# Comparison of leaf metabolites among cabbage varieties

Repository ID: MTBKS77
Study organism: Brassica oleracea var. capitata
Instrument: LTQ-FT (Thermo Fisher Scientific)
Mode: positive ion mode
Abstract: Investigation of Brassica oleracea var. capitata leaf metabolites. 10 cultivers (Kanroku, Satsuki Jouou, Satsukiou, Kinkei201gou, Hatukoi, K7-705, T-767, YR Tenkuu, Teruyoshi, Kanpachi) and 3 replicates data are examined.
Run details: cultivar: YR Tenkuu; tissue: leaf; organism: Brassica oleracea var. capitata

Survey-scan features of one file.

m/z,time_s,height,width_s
199.029,981,8.8e3,36
610.273,984,1.9e4,29
142.097,984,6.5e3,57
811.877,984,6.2e3,42
811.376,986,1.6e4,135
198.185,986,1.3e4,32
541.280,988,1.3e4,29
610.296,988,1.0e4,18
143.118,988,6.5e3,29
448.193,990,3.4e4,8
224.185,992,1.5e4,17
540.930,994,5.1e3,17
493.116,997,6.0e3,15
641.270,999,1.4e4,44
610.211,999,9.7e3,23
469.360,999,5.9e3,23
250.209,999,5.4e3,12
811.439,1001,7.7e3,66
633.202,1003,3.1e4,8
1104.703,1003,6.1e3,23
810.344,1003,5.8e3,22
1139.650,1007,1.4e4,135
249.206,1007,1.4e4,13
610.273,1009,1.5e4,22
198.185,1009,1.1e4,30
810.452,1009,7.9e3,82
1118.764,1009,7.6e3,17
551.351,1012,1.9e4,11
199.029,1012,1.1e4,31
609.235,1012,4.7e3,16
612.208,1014,1.8e4,135
324.207,1014,1.1e4,91
810.373,1016,3.9e4,411
294.264,1016,1.2e4,34
267.236,1016,7.6e3,31
610.305,1016,7.4e3,111
1119.764,1016,7.4e3,21
376.042,1018,3.6e4,21
249.206,1018,1.3e4,10
495.114,1018,7.9e3,8
1123.597,1018,7.8e3,12
300.201,1021,3.0e4,8
470.356,1021,1.3e4,10
224.185,1021,1.2e4,13
266.232,1023,3.5e4,12
249.206,1027,1.3e4,13
195.088,1027,1.0e4,22
205.091,1027,9.5e3,9
1495.743,1029,1.6e4,184
266.232,1031,3.2e4,18
381.035,1031,2.4e4,24
541.280,1031,1.5e4,61
382.029,1031,1.4e4,32
143.118,1031,1.0e4,49
1074.367,1032,1.5e4,16
931.127,1032,1.4e4,10
198.185,1032,1.2e4,15
249.206,1034,2.8e4,12
1034.446,1034,2.6e4,12
898.133,1034,2.0e4,11
914.104,1034,1.9e4,9
834.156,1034,1.5e4,9
471.050,1034,8.2e3,9
555.053,1036,2.9e4,14
931.161,1036,1.5e4,14
483.106,1039,2.4e4,14
224.185,1043,1.6e4,20
324.206,1043,9.0e3,16
381.035,1045,2.4e4,30
294.263,1045,7.9e3,12
195.087,1047,1.2e4,55
376.042,1048,3.6e4,75
1146.753,1048,2.5e4,14
198.185,1048,1.4e4,41
540.946,1050,3.4e4,12
469.340,1050,5.3e3,10
549.181,1053,3.2e4,16
551.351,1053,2.1e4,34
249.206,1055,1.4e4,23
142.097,1055,5.8e3,20
641.270,1057,1.2e4,38
195.065,1059,2.6e4,8
382.029,1059,2.0e4,57
223.552,1059,9.0e3,12
988.971,1061,1.6e4,7
290.148,1061,1.0e4,9
1123.599,1061,8.0e3,29
1124.679,1063,3.6e4,80
470.356,1063,2.1e4,29
224.185,1063,1.2e4,9
876.211,1065,1.3e4,9
610.305,1065,9.5e3,59
493.116,1068,5.8e3,24
344.227,1071,2.3e4,8
1147.755,1071,1.9e4,36
610.274,1071,1.6e4,57
224.185,1071,1.6e4,8
381.035,1073,2.7e4,13
1119.766,1073,6.5e3,35
1121.731,1075,1.2e4,45
1119.648,1075,1.1e4,62
324.207,1075,8.1e3,34
142.097,1077,1.0e4,20
1140.651,1077,9.6e3,29
810.955,1077,8.6e3,25
267.236,1077,6.4e3,32
611.264,1077,5.3e3,28
199.029,1082,1.1e4,35
223.547,1082,9.0e3,17
612.289,1082,8.7e3,23
377.046,1082,5.0e3,41
1146.752,1086,2.3e4,27
224.185,1086,1.5e4,13
143.118,1088,9.5e3,59
1118.765,1088,5.7e3,18
235.173,1088,5.7e3,29
540.593,1090,7.0e3,32
834.910,1090,7.0e3,10
1123.723,1090,5.3e3,21
344.134,1092,2.7e4,8
249.206,1092,1.7e4,46
386.041,1095,1.0e4,8
236.185,1095,6.5e3,25
266.233,1096,3.5e4,19
453.143,1096,2.9e4,8
811.440,1096,6.0e3,76
376.020,1096,5.3e3,36
224.185,1100,1.7e4,12
495.113,1100,1.1e4,24
339.111,1102,2.5e4,7
355.102,1103,1.5e4,14
294.264,1103,1.3e4,59
198.185,1105,9.3e3,14
382.029,1107,1.8e4,14
1495.745,1107,1.5e4,112
309.997,1107,1.5e4,42
1139.651,1107,1.4e4,72
527.126,1109,3.6e4,7
142.097,1109,1.2e4,26
607.264,1109,9.7e3,18
811.879,1109,8.1e3,22
441.099,1111,3.9e4,11
308.000,1111,1.1e4,68
811.902,1111,8.7e3,54
198.185,1114,1.4e4,9
610.305,1114,7.3e3,80
387.128,1116,3.5e4,14
700.250,1116,2.9e4,9
551.351,1121,2.4e4,45
1119.765,1121,6.3e3,19
224.185,1122,1.6e4,18
198.185,1122,1.4e4,12
574.024,1124,2.8e4,9
549.042,1124,1.5e4,16
497.116,1124,1.2e4,7
374.144,1126,3.2e4,10
382.029,1126,2.1e4,19
877.144,1126,1.9e4,9
1049.449,1126,1.7e4,12
1104.378,1126,1.5e4,7
236.186,1128,9.9e3,17
469.339,1128,7.8e3,32
381.035,1130,2.6e4,31
811.878,1130,6.9e3,26
252.217,1130,6.9e3,22
224.185,1133,1.5e4,20
195.087,1133,9.0e3,28
308.000,1135,1.3e4,40
369.117,1136,1.9e4,7
198.185,1136,1.1e4,7
607.265,1136,7.6e3,14
249.206,1138,2.2e4,84
387.119,1138,1.3e4,15
1102.623,1138,1.0e4,26
834.909,1138,8.6e3,14
376.043,1140,3.5e4,12
332.170,1140,3.4e4,10
1101.765,1140,5.3e3,21
358.094,1142,2.3e4,6
812.420,1142,9.7e3,16
1123.599,1142,6.8e3,15
332.164,1143,1.6e4,8
223.546,1143,1.1e4,14
195.087,1143,9.3e3,10
358.087,1143,6.1e3,10
540.623,1143,4.8e3,12
381.035,1146,2.0e4,13
1104.703,1146,6.9e3,21
810.954,1146,6.6e3,29
811.439,1148,5.4e3,16
378.017,1148,4.2e3,31
663.184,1150,2.5e4,8
224.185,1150,1.8e4,16
1118.764,1152,1.0e4,56
198.185,1154,1.0e4,21
540.593,1154,5.2e3,26
570.217,1156,1.5e4,10
223.548,1156,1.0e4,25
1101.735,1156,9.1e3,44
381.035,1159,2.2e4,21
379.044,1159,9.1e3,108
611.262,1159,7.0e3,34
404.144,1161,3.8e4,12
995.401,1161,3.5e4,10
556.095,1161,3.0e4,7
310.162,1161,2.2e4,10
457.092,1161,2.1e4,5
1003.474,1163,2.1e4,7
495.114,1163,1.1e4,39
391.284,1163,9.0e3,20
374.144,1166,2.5e4,8
382.029,1166,2.1e4,59
198.185,1166,1.6e4,21
309.997,1166,1.1e4,29
199.029,1166,9.3e3,13
493.117,1166,9.1e3,41
515.223,1168,2.4e4,9
377.046,1170,9.5e3,17
904.308,1175,4.0e4,8
551.853,1175,1.7e4,38
811.438,1175,7.6e3,24
376.042,1177,4.0e4,31
1102.622,1177,1.0e4,31
834.907,1177,7.4e3,10
324.206,1180,1.2e4,33
322.091,1184,1.6e4,15
380.041,1184,9.7e3,57
810.954,1184,6.7e3,37
834.408,1184,5.6e3,13
224.185,1187,1.7e4,39
1082.317,1189,4.0e4,8
930.365,1189,2.4e4,11
308.000,1189,1.4e4,61
199.029,1189,8.8e3,21
235.186,1189,7.8e3,30
322.085,1189,7.6e3,10
339.118,1191,2.8e4,6
198.185,1191,1.1e4,13
812.418,1191,7.9e3,15
469.339,1193,8.8e3,85
381.035,1194,2.5e4,34
382.029,1194,1.7e4,19
309.997,1194,1.2e4,18
249.206,1196,1.7e4,15
195.087,1200,1.2e4,43
224.182,1200,4.7e3,20
811.903,1202,1.2e4,17
811.877,1202,8.0e3,76
239.211,1202,7.9e3,26
1008.370,1204,1.8e4,11
611.276,1204,7.4e3,16
236.186,1204,6.2e3,8
249.206,1208,1.4e4,11
142.097,1208,1.1e4,39
267.236,1208,8.1e3,50
199.029,1210,1.1e4,24
223.545,1210,1.1e4,45
1140.655,1210,6.5e3,13
198.184,1210,4.9e3,24
339.100,1213,1.4e4,9
236.180,1213,9.7e3,17
376.042,1215,3.9e4,100
541.280,1215,2.7e4,19
266.228,1215,7.8e3,93
810.954,1215,7.4e3,28
382.029,1217,1.6e4,15
551.351,1219,2.0e4,24
235.173,1219,5.9e3,93
308.105,1223,2.3e4,7
1121.730,1223,1.4e4,30
381.035,1226,2.5e4,20
199.029,1226,1.4e4,18
1119.766,1226,6.3e3,18
198.185,1227,1.5e4,41
772.250,1227,1.5e4,9
772.228,1227,1.4e4,6
223.546,1227,8.3e3,24
609.234,1227,7.3e3,30
251.080,1229,1.8e4,6
1123.597,1229,6.0e3,22
249.206,1231,1.6e4,30
610.295,1231,1.4e4,19
376.021,1231,5.8e3,13
378.039,1233,4.1e4,109
496.105,1233,3.1e4,8
224.185,1233,1.6e4,10
399.122,1235,3.7e4,13
612.289,1235,1.1e4,17
818.395,1235,8.6e3,24
324.207,1237,9.9e3,70
1102.773,1237,8.6e3,15
195.087,1240,9.6e3,22
142.097,1240,9.1e3,13
382.029,1242,1.7e4,26
819.414,1242,1.3e4,15
811.903,1242,1.1e4,15
607.264,1242,8.6e3,22
1495.754,1244,1.6e4,91
224.185,1244,1.4e4,11
198.185,1246,1.3e4,19
379.043,1246,8.3e3,39
308.000,1250,1.4e4,25
376.019,1250,6.7e3,17
1118.764,1255,1.1e4,61
143.118,1255,9.1e3,38
381.035,1257,3.0e4,42
249.206,1257,1.4e4,8
380.036,1257,1.3e4,29
309.997,1257,1.1e4,29
223.540,1257,7.9e3,25
470.356,1259,2.8e4,144
540.592,1259,8.6e3,25
382.029,1265,1.6e4,25
249.206,1265,1.6e4,16
610.305,1265,9.5e3,59
811.876,1268,7.3e3,31
556.166,1270,3.3e4,8
551.351,1270,2.2e4,27
610.273,1272,1.8e4,112
249.206,1272,1.6e4,8
202.089,1272,1.1e4,8
834.406,1272,9.1e3,64
1123.592,1272,6.7e3,29
1119.765,1274,5.1e3,15
469.339,1276,7.4e3,30
737.228,1278,3.1e4,9
198.185,1278,1.4e4,48
541.281,1281,2.4e4,43
382.029,1281,1.8e4,13
249.206,1281,1.6e4,16
391.284,1283,9.3e3,15
235.174,1285,8.0e3,71
377.032,1289,1.3e4,26
376.021,1289,4.8e3,21
212.118,1291,2.5e4,9
195.087,1291,1.0e4,101
379.030,1294,1.1e4,22
1121.730,1296,1.4e4,58
1104.705,1300,1.0e4,69
1147.756,1301,2.1e4,70
834.907,1303,1.1e4,30
391.284,1303,8.7e3,17
381.026,1303,4.8e3,15
382.029,1305,2.1e4,37
517.156,1305,1.5e4,13
540.604,1305,1.0e4,28
607.264,1305,9.6e3,51
324.207,1305,9.1e3,13
811.877,1305,7.3e3,75
224.185,1311,1.9e4,28
267.236,1311,9.2e3,34
142.097,1311,8.7e3,34
379.045,1311,7.6e3,28
381.035,1313,2.4e4,47
309.997,1315,1.3e4,89
611.276,1315,9.2e3,26
610.295,1317,1.2e4,28
811.455,1317,7.4e3,15
380.040,1319,1.2e4,35
376.020,1319,5.0e3,15
726.359,1322,2.0e4,104
249.206,1322,1.9e4,47
1118.762,1322,7.6e3,19
810.953,1324,1.1e4,54
239.212,1326,8.4e3,20
1146.752,1328,2.3e4,100
294.264,1328,1.1e4,59
172.133,1328,6.9e3,21
609.234,1330,8.6e3,90
382.029,1332,2.0e4,34
1140.654,1332,1.1e4,58
142.097,1332,1.0e4,21
224.185,1335,1.9e4,13
1495.755,1335,1.6e4,41
579.269,1335,8.9e3,17
469.362,1335,7.9e3,42
164.020,1337,1.6e4,11
540.593,1337,1.0e4,34
223.539,1337,7.4e3,29
378.051,1337,5.5e3,31
353.170,1339,2.4e4,8
391.284,1339,8.4e3,27
810.452,1343,9.5e3,217
249.201,1343,5.0e3,21
612.289,1345,9.9e3,37
224.185,1348,1.7e4,15
380.037,1348,1.6e4,22
199.029,1348,1.2e4,77
640.285,1348,7.3e3,25
239.211,1350,8.6e3,11
143.118,1352,7.3e3,45
1118.794,1352,5.5e3,21
727.362,1355,8.0e3,35
540.594,1355,8.0e3,16
496.125,1361,4.0e4,7
381.035,1361,2.9e4,52
495.114,1361,2.0e4,10
310.065,1361,1.3e4,8
1101.766,1361,6.3e3,22
382.029,1363,1.9e4,9
